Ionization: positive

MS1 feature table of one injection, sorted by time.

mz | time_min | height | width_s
528.401 | 12.11 | 2.4e1 | 6
402.291 | 12.12 | 4.7e1 | 11
533.374 | 12.12 | 2.3e1 | 4
393.323 | 12.12 | 1.7e1 | 4
371.280 | 12.13 | 4.9e1 | 11
124.961 | 12.13 | 1.3e1 | 4
154.971 | 12.13 | 3.4e1 | 6
291.256 | 12.13 | 2.8e1 | 10
336.299 | 12.13 | 2.6e1 | 6
114.077 | 12.14 | 1.2e1 | 5
115.966 | 12.15 | 3.4e1 | 12
183.957 | 12.15 | 1.3e1 | 6
485.376 | 12.15 | 1.3e1 | 4
141.965 | 12.16 | 7.2e1 | 5
440.360 | 12.16 | 5.8e1 | 18
497.342 | 12.16 | 5.8e1 | 14
484.390 | 12.16 | 4.3e1 | 7
130.968 | 12.17 | 2.7e1 | 30
112.518 | 12.17 | 2.4e1 | 6
100.011 | 12.17 | 2.0e1 | 27
380.312 | 12.18 | 2.3e1 | 4
396.334 | 12.19 | 4.2e1 | 10
523.372 | 12.19 | 1.3e1 | 4
366.329 | 12.19 | 3.9e1 | 6
184.988 | 12.21 | 5.3e1 | 9
327.253 | 12.21 | 3.6e1 | 11
137.967 | 12.21 | 1.5e1 | 7
113.015 | 12.22 | 2.1e1 | 5
165.988 | 12.23 | 3.1e1 | 5
223.993 | 12.24 | 2.7e1 | 5
159.971 | 12.24 | 1.6e1 | 6
169.977 | 12.24 | 1.2e1 | 6
454.295 | 12.25 | 5.8e1 | 11
113.018 | 12.26 | 2.3e1 | 3
117.959 | 12.26 | 2.0e1 | 10
111.980 | 12.26 | 1.5e1 | 13
113.966 | 12.28 | 5.4e1 | 6
149.954 | 12.28 | 1.2e1 | 4
165.987 | 12.29 | 2.8e1 | 4
142.992 | 12.29 | 2.5e1 | 7
140.994 | 12.30 | 2.9e1 | 3
182.968 | 12.33 | 5.7e1 | 17
145.953 | 12.34 | 3.0e1 | 8
335.265 | 12.34 | 1.6e1 | 4
115.968 | 12.35 | 3.2e1 | 8
243.885 | 12.35 | 2.1e1 | 4
144.981 | 12.35 | 1.9e1 | 4
124.959 | 12.35 | 1.4e1 | 2
184.984 | 12.36 | 6.0e1 | 7
223.987 | 12.36 | 3.1e1 | 4
140.997 | 12.37 | 3.7e1 | 8
449.290 | 12.37 | 1.7e1 | 7
522.358 | 12.40 | 5.6e1 | 4
130.967 | 12.41 | 2.1e1 | 13
579.286 | 12.41 | 1.3e1 | 5
113.015 | 12.41 | 3.0e1 | 10
145.958 | 12.41 | 2.4e1 | 4
159.968 | 12.42 | 1.3e1 | 4
117.964 | 12.44 | 1.5e1 | 5
101.072 | 12.45 | 1.9e1 | 8
115.964 | 12.46 | 3.6e1 | 8
101.008 | 12.46 | 1.3e1 | 11
143.961 | 12.47 | 6.3e1 | 6
145.951 | 12.47 | 2.9e1 | 5
141.001 | 12.47 | 2.7e1 | 5
112.962 | 12.47 | 1.6e1 | 7
128.953 | 12.48 | 3.0e1 | 14
158.961 | 12.49 | 6.1e1 | 7
241.887 | 12.49 | 3.1e1 | 5
100.012 | 12.49 | 1.7e1 | 5
522.360 | 12.50 | 4.2e1 | 3
184.987 | 12.51 | 6.6e1 | 7
113.966 | 12.51 | 5.1e1 | 26
301.139 | 12.51 | 2.0e1 | 3
149.022 | 12.51 | 1.9e1 | 4
113.013 | 12.52 | 2.8e1 | 5
156.993 | 12.53 | 1.4e1 | 15
165.984 | 12.54 | 3.0e1 | 3
140.995 | 12.56 | 4.0e1 | 16
137.962 | 12.56 | 1.7e1 | 3
213.894 | 12.56 | 1.2e1 | 3
145.952 | 12.57 | 2.2e1 | 4
473.345 | 12.58 | 3.9e1 | 5
561.393 | 12.58 | 1.4e1 | 3
141.959 | 12.59 | 5.9e1 | 3
143.960 | 12.59 | 5.7e1 | 17
158.963 | 12.61 | 6.5e1 | 20
154.976 | 12.61 | 4.0e1 | 4
522.353 | 12.63 | 4.6e1 | 5
130.969 | 12.63 | 1.9e1 | 3
243.891 | 12.63 | 1.7e1 | 6
128.955 | 12.65 | 2.7e1 | 8
115.966 | 12.66 | 3.8e1 | 10
114.018 | 12.67 | 1.3e1 | 5
223.992 | 12.68 | 3.3e1 | 6
301.146 | 12.68 | 2.7e1 | 4
473.347 | 12.68 | 4.6e1 | 5
178.991 | 12.68 | 1.3e1 | 7
125.963 | 12.69 | 2.4e1 | 4
101.072 | 12.69 | 1.9e1 | 10
108.960 | 12.69 | 1.5e1 | 4
424.365 | 12.69 | 1.2e1 | 5
186.974 | 12.70 | 4.2e1 | 4
468.387 | 12.70 | 2.9e1 | 3
128.950 | 12.70 | 2.8e1 | 10
141.956 | 12.71 | 5.8e1 | 6
154.970 | 12.71 | 3.9e1 | 9
165.985 | 12.71 | 3.4e1 | 24
100.012 | 12.71 | 2.1e1 | 12
241.884 | 12.72 | 3.0e1 | 6
430.332 | 12.72 | 1.6e1 | 7
126.965 | 12.72 | 1.5e1 | 7
256.908 | 12.73 | 1.5e1 | 5
117.957 | 12.73 | 1.3e1 | 6
223.987 | 12.74 | 2.8e1 | 6
140.955 | 12.74 | 2.0e1 | 7
130.972 | 12.75 | 1.7e1 | 6
128.957 | 12.76 | 2.3e1 | 5
407.328 | 12.76 | 1.8e1 | 4
153.956 | 12.76 | 1.2e1 | 6
429.318 | 12.78 | 5.9e1 | 11
143.963 | 12.79 | 5.4e1 | 4
182.967 | 12.79 | 6.7e1 | 14
186.972 | 12.79 | 5.1e1 | 6
110.018 | 12.80 | 4.5e1 | 91
115.966 | 12.80 | 3.6e1 | 6
140.955 | 12.80 | 2.5e1 | 5
363.316 | 12.80 | 1.9e1 | 5
130.967 | 12.82 | 1.8e1 | 10
113.965 | 12.83 | 5.7e1 | 27
100.014 | 12.84 | 1.6e1 | 5
117.960 | 12.85 | 1.6e1 | 9
125.966 | 12.86 | 1.3e1 | 3
340.364 | 12.88 | 1.3e1 | 6
113.016 | 12.89 | 3.2e1 | 23
112.518 | 12.89 | 2.9e1 | 49
138.973 | 12.89 | 2.2e1 | 4
341.272 | 12.90 | 2.3e1 | 4
182.964 | 12.91 | 5.1e1 | 4
429.321 | 12.91 | 4.9e1 | 7
385.291 | 12.91 | 4.5e1 | 8
223.990 | 12.91 | 3.8e1 | 3
195.998 | 12.92 | 1.6e1 | 4
130.966 | 12.94 | 1.7e1 | 9
142.990 | 12.96 | 2.4e1 | 7
386.293 | 12.96 | 1.2e1 | 5
140.956 | 12.99 | 1.9e1 | 3
145.956 | 13.00 | 3.0e1 | 4
156.990 | 13.01 | 1.5e1 | 5
143.960 | 13.03 | 6.1e1 | 12
100.010 | 13.03 | 2.0e1 | 8
243.888 | 13.04 | 3.3e1 | 13
117.959 | 13.04 | 1.6e1 | 4
182.965 | 13.05 | 6.4e1 | 8
385.298 | 13.06 | 3.7e1 | 6
108.965 | 13.06 | 1.4e1 | 6
165.990 | 13.07 | 2.6e1 | 5
158.963 | 13.07 | 4.8e1 | 8
186.973 | 13.07 | 4.5e1 | 4
223.989 | 13.07 | 3.8e1 | 6
101.072 | 13.07 | 2.2e1 | 12
125.964 | 13.07 | 1.9e1 | 3
337.279 | 13.08 | 3.6e1 | 6
575.404 | 13.08 | 1.3e1 | 3
138.978 | 13.10 | 1.8e1 | 6
531.261 | 13.13 | 1.4e1 | 7
154.971 | 13.14 | 3.5e1 | 7
100.012 | 13.14 | 2.0e1 | 18
128.951 | 13.14 | 1.7e1 | 13
140.995 | 13.15 | 4.3e1 | 17
165.984 | 13.15 | 2.5e1 | 8
125.967 | 13.15 | 1.7e1 | 6
195.995 | 13.15 | 1.6e1 | 6
101.505 | 13.15 | 1.4e1 | 3
143.961 | 13.16 | 6.3e1 | 21
243.889 | 13.16 | 2.8e1 | 3
284.912 | 13.16 | 1.4e1 | 7
115.965 | 13.19 | 4.1e1 | 38
165.989 | 13.20 | 2.7e1 | 4
183.967 | 13.20 | 1.8e1 | 5
186.979 | 13.21 | 4.6e1 | 3
113.016 | 13.21 | 3.7e1 | 17
241.887 | 13.21 | 2.7e1 | 7
154.968 | 13.22 | 3.9e1 | 5
140.957 | 13.22 | 2.1e1 | 4
509.287 | 13.23 | 1.3e1 | 8
224.992 | 13.23 | 1.2e1 | 8
341.271 | 13.23 | 2.8e1 | 6
114.014 | 13.23 | 1.4e1 | 11
141.956 | 13.24 | 4.5e1 | 6
245.875 | 13.24 | 1.2e1 | 5
195.998 | 13.25 | 1.6e1 | 3
182.966 | 13.26 | 6.8e1 | 18
115.968 | 13.26 | 2.7e1 | 4
144.980 | 13.26 | 1.4e1 | 8
182.963 | 13.27 | 5.8e1 | 6
186.971 | 13.28 | 5.3e1 | 4
223.993 | 13.29 | 4.4e1 | 4
138.975 | 13.29 | 2.2e1 | 6
149.985 | 13.29 | 1.4e1 | 4
101.506 | 13.30 | 1.2e1 | 5
113.964 | 13.31 | 3.7e1 | 10
186.981 | 13.32 | 4.1e1 | 3
154.965 | 13.32 | 3.2e1 | 3
112.518 | 13.33 | 4.1e1 | 10
158.965 | 13.33 | 3.5e1 | 8
178.990 | 13.33 | 1.6e1 | 11
256.915 | 13.34 | 1.4e1 | 6
258.895 | 13.34 | 1.6e1 | 5
101.510 | 13.37 | 1.3e1 | 9
165.988 | 13.38 | 2.5e1 | 6
142.989 | 13.38 | 2.2e1 | 12
243.889 | 13.39 | 3.6e1 | 11
284.911 | 13.39 | 2.2e1 | 5
156.988 | 13.39 | 1.5e1 | 3
531.383 | 13.40 | 1.5e1 | 4
140.956 | 13.40 | 2.8e1 | 8
241.888 | 13.40 | 2.5e1 | 5
112.516 | 13.41 | 3.4e1 | 5
101.072 | 13.41 | 2.2e1 | 24
149.988 | 13.42 | 1.4e1 | 5
113.015 | 13.44 | 3.9e1 | 26
243.885 | 13.44 | 3.5e1 | 5
337.274 | 13.44 | 2.2e1 | 4
156.991 | 13.44 | 1.6e1 | 4
186.972 | 13.45 | 4.7e1 | 9
284.915 | 13.45 | 1.6e1 | 5
141.984 | 13.47 | 5.5e1 | 6
223.991 | 13.49 | 4.4e1 | 3
113.967 | 13.51 | 3.4e1 | 14
137.962 | 13.51 | 1.7e1 | 3
138.975 | 13.51 | 2.2e1 | 7
241.890 | 13.52 | 3.7e1 | 6
144.979 | 13.52 | 1.6e1 | 4
114.017 | 13.52 | 1.2e1 | 4
141.958 | 13.53 | 4.9e1 | 7
117.959 | 13.53 | 1.6e1 | 3
223.988 | 13.54 | 5.2e1 | 8
101.508 | 13.55 | 1.6e1 | 15
101.012 | 13.55 | 1.3e1 | 8
112.518 | 13.56 | 3.5e1 | 5
165.984 | 13.57 | 2.3e1 | 4
487.351 | 13.57 | 1.8e1 | 6
142.993 | 13.58 | 2.2e1 | 6
137.968 | 13.58 | 1.7e1 | 6
313.900 | 13.58 | 1.3e1 | 4
290.605 | 13.58 | 1.3e1 | 5
140.993 | 13.59 | 5.0e1 | 14
337.277 | 13.59 | 2.0e1 | 3
140.998 | 13.61 | 4.9e1 | 9
117.963 | 13.61 | 1.4e1 | 4
101.007 | 13.61 | 1.2e1 | 8
154.969 | 13.62 | 3.4e1 | 3
540.196 | 13.62 | 1.3e1 | 3
447.248 | 13.63 | 3.0e1 | 5
165.989 | 13.63 | 3.0e1 | 9
125.972 | 13.64 | 1.6e1 | 5
138.969 | 13.65 | 1.9e1 | 4
337.270 | 13.65 | 1.6e1 | 6
302.977 | 13.65 | 1.4e1 | 8
564.535 | 13.65 | 1.3e1 | 5
258.887 | 13.65 | 1.2e1 | 3
182.965 | 13.67 | 6.1e1 | 4
538.526 | 13.67 | 1.2e1 | 7
140.956 | 13.67 | 2.1e1 | 8
505.256 | 13.68 | 6.5e1 | 12
140.994 | 13.68 | 4.8e1 | 14
245.878 | 13.70 | 2.4e1 | 3
223.987 | 13.71 | 5.5e1 | 5
154.971 | 13.71 | 3.4e1 | 15
224.993 | 13.71 | 1.6e1 | 4
465.267 | 13.72 | 4.4e1 | 13
165.986 | 13.72 | 3.1e1 | 9
541.179 | 13.72 | 1.4e1 | 7
186.981 | 13.73 | 4.5e1 | 10
284.908 | 13.74 | 1.5e1 | 7
100.011 | 13.75 | 1.9e1 | 10
128.948 | 13.75 | 1.2e1 | 4
243.885 | 13.76 | 5.2e1 | 6
158.965 | 13.76 | 2.5e1 | 5
539.184 | 13.77 | 2.6e1 | 6
113.964 | 13.78 | 2.9e1 | 8
505.251 | 13.79 | 5.8e1 | 6
101.506 | 13.79 | 1.7e1 | 6
429.315 | 13.79 | 1.4e1 | 4
223.993 | 13.80 | 4.6e1 | 6
101.009 | 13.80 | 1.4e1 | 5
531.381 | 13.81 | 1.4e1 | 4
182.962 | 13.83 | 7.2e1 | 6
399.306 | 13.83 | 2.7e1 | 7
270.091 | 13.83 | 1.5e1 | 8
195.988 | 13.83 | 1.3e1 | 5
141.958 | 13.83 | 4.4e1 | 5
243.887 | 13.83 | 4.3e1 | 7
115.965 | 13.83 | 3.6e1 | 18
142.990 | 13.83 | 2.2e1 | 8
178.990 | 13.83 | 1.9e1 | 4
552.549 | 13.83 | 1.6e1 | 5
101.510 | 13.83 | 1.6e1 | 4
447.253 | 13.84 | 3.8e1 | 15
312.259 | 13.84 | 2.5e1 | 4
186.979 | 13.85 | 4.1e1 | 4
438.404 | 13.85 | 2.4e1 | 3
245.886 | 13.85 | 1.9e1 | 7
604.590 | 13.85 | 1.2e1 | 4
101.957 | 13.85 | 1.2e1 | 4
158.966 | 13.87 | 2.5e1 | 4
506.263 | 13.87 | 2.1e1 | 7
540.557 | 13.87 | 1.5e1 | 5
112.517 | 13.89 | 3.9e1 | 47
128.953 | 13.89 | 1.5e1 | 5
114.016 | 13.89 | 1.4e1 | 7
224.983 | 13.89 | 1.2e1 | 5
284.914 | 13.89 | 2.1e1 | 5
550.544 | 13.89 | 1.5e1 | 6
138.973 | 13.90 | 2.7e1 | 10
113.968 | 13.90 | 2.4e1 | 4
483.271 | 13.91 | 1.5e1 | 6
465.260 | 13.92 | 3.8e1 | 8
113.016 | 13.93 | 4.3e1 | 64
541.187 | 13.93 | 1.4e1 | 15
505.257 | 13.94 | 6.7e1 | 7
137.970 | 13.94 | 1.8e1 | 6
101.012 | 13.94 | 1.3e1 | 8
115.965 | 13.95 | 3.2e1 | 7
464.427 | 13.96 | 1.7e1 | 5
545.401 | 13.97 | 1.3e1 | 2
154.972 | 13.99 | 2.3e1 | 3
141.985 | 14.00 | 3.7e1 | 4
447.247 | 14.00 | 3.4e1 | 4
245.881 | 14.00 | 2.3e1 | 5
505.249 | 14.00 | 5.9e1 | 9
447.255 | 14.00 | 3.1e1 | 4
312.264 | 14.00 | 2.9e1 | 7
465.262 | 14.01 | 4.3e1 | 10
101.007 | 14.01 | 1.2e1 | 3
608.633 | 14.02 | 1.4e1 | 6
604.584 | 14.02 | 1.2e1 | 4
117.960 | 14.03 | 1.4e1 | 17
110.017 | 14.04 | 2.8e1 | 4
539.184 | 14.05 | 2.8e1 | 9
483.268 | 14.05 | 1.6e1 | 7
476.429 | 14.05 | 1.4e1 | 4
156.992 | 14.05 | 1.3e1 | 6
505.258 | 14.05 | 5.2e1 | 7
113.964 | 14.05 | 2.7e1 | 9
508.477 | 14.06 | 1.2e1 | 4
478.450 | 14.07 | 1.7e1 | 3
158.961 | 14.07 | 1.6e1 | 8
575.416 | 14.07 | 1.5e1 | 7
444.337 | 14.07 | 1.2e1 | 4
115.968 | 14.08 | 3.5e1 | 2
506.256 | 14.08 | 1.3e1 | 5
594.603 | 14.09 | 1.6e1 | 5
520.478 | 14.09 | 1.3e1 | 4
485.129 | 14.10 | 1.3e1 | 4
524.519 | 14.10 | 1.2e1 | 4
531.389 | 14.11 | 1.8e1 | 5
224.993 | 14.11 | 1.4e1 | 5
534.500 | 14.11 | 1.8e1 | 5
468.458 | 14.11 | 1.6e1 | 5
604.572 | 14.11 | 1.4e1 | 6
548.522 | 14.11 | 1.2e1 | 3
443.335 | 14.13 | 2.7e1 | 6
399.311 | 14.13 | 2.4e1 | 5
452.403 | 14.13 | 1.6e1 | 4
137.965 | 14.14 | 2.0e1 | 18
223.992 | 14.15 | 4.8e1 | 6
115.964 | 14.15 | 3.4e1 | 14
125.968 | 14.15 | 1.3e1 | 3
619.447 | 14.16 | 1.5e1 | 7
145.956 | 14.16 | 2.9e1 | 6
355.285 | 14.16 | 2.3e1 | 7
636.642 | 14.16 | 1.5e1 | 5
620.612 | 14.16 | 1.4e1 | 7
256.914 | 14.16 | 1.3e1 | 7
241.883 | 14.17 | 2.5e1 | 4
590.555 | 14.17 | 1.3e1 | 6
564.541 | 14.18 | 1.8e1 | 9
408.373 | 14.18 | 1.2e1 | 5
141.959 | 14.19 | 3.5e1 | 5
478.441 | 14.20 | 2.6e1 | 4
505.263 | 14.20 | 1.5e1 | 6
442.450 | 14.20 | 1.3e1 | 5
648.640 | 14.20 | 1.2e1 | 4
284.912 | 14.21 | 2.2e1 | 14
548.505 | 14.21 | 1.2e1 | 5
165.988 | 14.22 | 2.6e1 | 19
158.960 | 14.22 | 1.9e1 | 5
608.614 | 14.22 | 1.5e1 | 10
534.502 | 14.22 | 1.4e1 | 5
440.423 | 14.22 | 1.4e1 | 6
100.012 | 14.23 | 2.7e1 | 22
506.474 | 14.23 | 1.8e1 | 6
113.966 | 14.24 | 2.1e1 | 4
596.603 | 14.24 | 1.9e1 | 4
634.623 | 14.24 | 1.7e1 | 3
454.451 | 14.24 | 1.3e1 | 3
494.469 | 14.25 | 2.2e1 | 4
518.473 | 14.25 | 1.3e1 | 7
